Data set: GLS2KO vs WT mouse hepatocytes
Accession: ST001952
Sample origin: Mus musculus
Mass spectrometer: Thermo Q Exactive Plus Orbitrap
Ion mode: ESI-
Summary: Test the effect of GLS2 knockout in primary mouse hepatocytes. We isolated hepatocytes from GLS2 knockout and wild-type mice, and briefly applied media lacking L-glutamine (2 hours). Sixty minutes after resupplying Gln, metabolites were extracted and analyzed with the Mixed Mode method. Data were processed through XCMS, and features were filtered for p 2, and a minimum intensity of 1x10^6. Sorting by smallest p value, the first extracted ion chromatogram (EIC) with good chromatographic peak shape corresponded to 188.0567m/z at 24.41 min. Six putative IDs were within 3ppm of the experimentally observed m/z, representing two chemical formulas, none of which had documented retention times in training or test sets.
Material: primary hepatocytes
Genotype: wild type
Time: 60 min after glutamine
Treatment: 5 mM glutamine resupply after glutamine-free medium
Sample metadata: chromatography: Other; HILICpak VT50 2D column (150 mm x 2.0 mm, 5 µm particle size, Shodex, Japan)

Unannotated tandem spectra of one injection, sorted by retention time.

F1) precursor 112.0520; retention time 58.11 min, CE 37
88.4827 ... 128
101.4015 ... 108
112.0522 ... 999

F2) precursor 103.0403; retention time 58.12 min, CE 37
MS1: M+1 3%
55.3218 ... 45
58.3258 ... 45
59.0138 ... 999
70.7496 ... 44
71.1274 ... 291
76.4074 ... 47
87.2599 ... 46
93.6047 ... 56
97.3825 ... 55
103.0402 ... 77

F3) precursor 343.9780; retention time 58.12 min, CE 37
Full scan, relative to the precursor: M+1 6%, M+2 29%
55.0943 ... 47
72.3410 ... 68
72.3687 ... 54
88.8107 ... 50
98.9493 ... 999
102.4184 ... 51
145.6067 ... 65

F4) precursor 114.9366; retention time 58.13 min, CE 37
63.5437 ... 40
66.9118 ... 43
80.5861 ... 41
114.9367 ... 999

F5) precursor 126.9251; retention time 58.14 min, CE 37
126.9054 ... 999
127.0499 ... 7

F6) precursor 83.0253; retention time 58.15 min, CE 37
83.0254 ... 999

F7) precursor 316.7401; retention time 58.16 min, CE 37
126.9057 ... 211
174.1410 ... 46
231.1687 ... 43
312.1406 ... 47
316.7403 ... 999

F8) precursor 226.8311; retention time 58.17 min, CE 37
79.0222 ... 40
96.0534 ... 41
99.9262 ... 562
174.0156 ... 50
226.8309 ... 999

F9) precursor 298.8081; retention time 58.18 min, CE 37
64.9309 ... 180
72.6379 ... 221
93.7097 ... 173
104.6129 ... 154
126.9056 ... 999
165.7022 ... 159
249.3118 ... 197

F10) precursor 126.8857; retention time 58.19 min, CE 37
126.9054 ... 999

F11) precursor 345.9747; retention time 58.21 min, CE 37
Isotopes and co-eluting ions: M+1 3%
51.6960 ... 115
58.5185 ... 101
67.3214 ... 113
74.7247 ... 118
95.3166 ... 112
100.9464 ... 999
118.2673 ... 139
168.6051 ... 127

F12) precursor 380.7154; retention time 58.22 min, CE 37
126.9054 ... 999
380.7158 ... 120

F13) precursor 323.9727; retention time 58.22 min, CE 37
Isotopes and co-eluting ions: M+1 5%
71.0566 ... 121
71.0606 ... 203
126.9054 ... 999
184.9053 ... 60
187.9025 ... 58
231.8001 ... 59

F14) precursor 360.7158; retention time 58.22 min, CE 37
53.6144 ... 80
59.6637 ... 84
71.1226 ... 80
75.5040 ... 85
126.9056 ... 460
235.0275 ... 87
360.7149 ... 999

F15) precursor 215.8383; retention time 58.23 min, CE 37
75.9736 ... 25
126.9053 ... 559
144.1853 ... 31
215.8383 ... 999

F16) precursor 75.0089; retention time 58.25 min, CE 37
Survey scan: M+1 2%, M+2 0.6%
72.9933 ... 70
75.0089 ... 999

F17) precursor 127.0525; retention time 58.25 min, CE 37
126.9054 ... 999

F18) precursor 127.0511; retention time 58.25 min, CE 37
126.9052 ... 999

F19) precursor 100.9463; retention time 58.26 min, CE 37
84.9514 ... 46
100.9464 ... 999

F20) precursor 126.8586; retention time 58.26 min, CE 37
126.9055 ... 999
127.0512 ... 5

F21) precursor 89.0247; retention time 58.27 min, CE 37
71.9665 ... 972
71.9699 ... 667
89.0249 ... 999

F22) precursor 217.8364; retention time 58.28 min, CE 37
51.0719 ... 55
126.9051 ... 585
137.0175 ... 63
217.8367 ... 999

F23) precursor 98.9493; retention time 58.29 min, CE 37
82.9544 ... 51
98.9493 ... 999

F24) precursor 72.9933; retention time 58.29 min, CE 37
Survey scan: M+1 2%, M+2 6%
52.4850 ... 364
72.9933 ... 999

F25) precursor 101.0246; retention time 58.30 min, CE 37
84.9515 ... 999

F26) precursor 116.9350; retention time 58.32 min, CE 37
73.0297 ... 639
116.9354 ... 999

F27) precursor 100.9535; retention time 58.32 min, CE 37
84.9514 ... 999

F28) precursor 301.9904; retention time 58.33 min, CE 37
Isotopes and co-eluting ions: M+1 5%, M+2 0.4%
126.9052 ... 999

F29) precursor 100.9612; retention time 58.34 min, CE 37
84.9514 ... 999

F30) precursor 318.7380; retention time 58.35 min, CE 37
69.9810 ... 63
77.0510 ... 58
126.9054 ... 135
318.7375 ... 999

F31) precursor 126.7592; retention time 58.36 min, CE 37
126.9054 ... 999

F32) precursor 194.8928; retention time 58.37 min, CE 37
126.9054 ... 999

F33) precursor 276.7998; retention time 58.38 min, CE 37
126.9054 ... 999
276.8001 ... 762

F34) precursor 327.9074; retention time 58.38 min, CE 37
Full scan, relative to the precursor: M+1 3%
126.9054 ... 999

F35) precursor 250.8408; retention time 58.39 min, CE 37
63.5370 ... 60
65.3439 ... 68
100.9465 ... 999
126.9054 ... 71
250.8418 ... 94

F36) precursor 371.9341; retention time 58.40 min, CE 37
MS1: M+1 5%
126.9054 ... 999

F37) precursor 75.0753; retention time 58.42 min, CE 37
72.9932 ... 999

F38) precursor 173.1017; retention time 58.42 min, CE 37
54.5369 ... 512
62.8717 ... 634
65.3613 ... 547
72.4014 ... 866
75.0089 ... 999
80.4289 ... 638
81.0321 ... 662
84.7906 ... 566
138.2528 ... 606

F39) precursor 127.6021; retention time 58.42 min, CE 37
74.1068 ... 914
83.1172 ... 999

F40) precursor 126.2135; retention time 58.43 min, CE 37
50.3241 ... 479
52.4936 ... 673
56.9037 ... 522
61.4536 ... 530
64.1580 ... 627
79.9419 ... 581
100.6484 ... 502
126.2140 ... 999

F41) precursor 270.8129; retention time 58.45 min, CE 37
126.9054 ... 999

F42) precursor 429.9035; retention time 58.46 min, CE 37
57.4876 ... 55
58.8373 ... 58
71.8583 ... 123
71.8615 ... 57
84.3868 ... 56
94.4850 ... 52
106.1126 ... 59
115.9970 ... 52
126.9055 ... 999
136.7513 ... 57

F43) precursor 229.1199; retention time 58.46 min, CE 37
58.9696 ... 952
180.0835 ... 985
215.0167 ... 991
225.0637 ... 999
229.1194 ... 946

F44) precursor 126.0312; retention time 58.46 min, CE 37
55.3132 ... 794
60.6343 ... 791
77.1168 ... 804
101.2728 ... 999
114.8236 ... 737

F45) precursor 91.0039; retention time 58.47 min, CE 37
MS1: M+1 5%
71.1361 ... 999
87.1347 ... 141

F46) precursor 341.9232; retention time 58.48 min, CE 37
126.9053 ... 999

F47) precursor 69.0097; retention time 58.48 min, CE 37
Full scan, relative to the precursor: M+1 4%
51.5788 ... 476
52.1137 ... 421
53.4434 ... 494
54.5274 ... 413
55.0707 ... 466
56.6833 ... 455
56.9428 ... 389
58.8288 ... 398
59.8643 ... 382
60.6499 ... 409
60.8234 ... 586
61.8479 ... 389
63.2277 ... 402
63.7205 ... 431
64.1901 ... 513
65.8695 ... 380
65.9821 ... 469
66.0346 ... 467
66.9654 ... 457
67.1431 ... 442
69.0095 ... 999

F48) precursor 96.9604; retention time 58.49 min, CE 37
54.5335 ... 93
67.0411 ... 104
73.0789 ... 149
96.9603 ... 999

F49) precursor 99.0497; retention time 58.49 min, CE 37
82.9544 ... 999

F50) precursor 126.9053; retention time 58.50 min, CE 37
126.9054 ... 999

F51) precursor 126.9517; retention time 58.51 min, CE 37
126.9052 ... 999
127.0488 ... 6
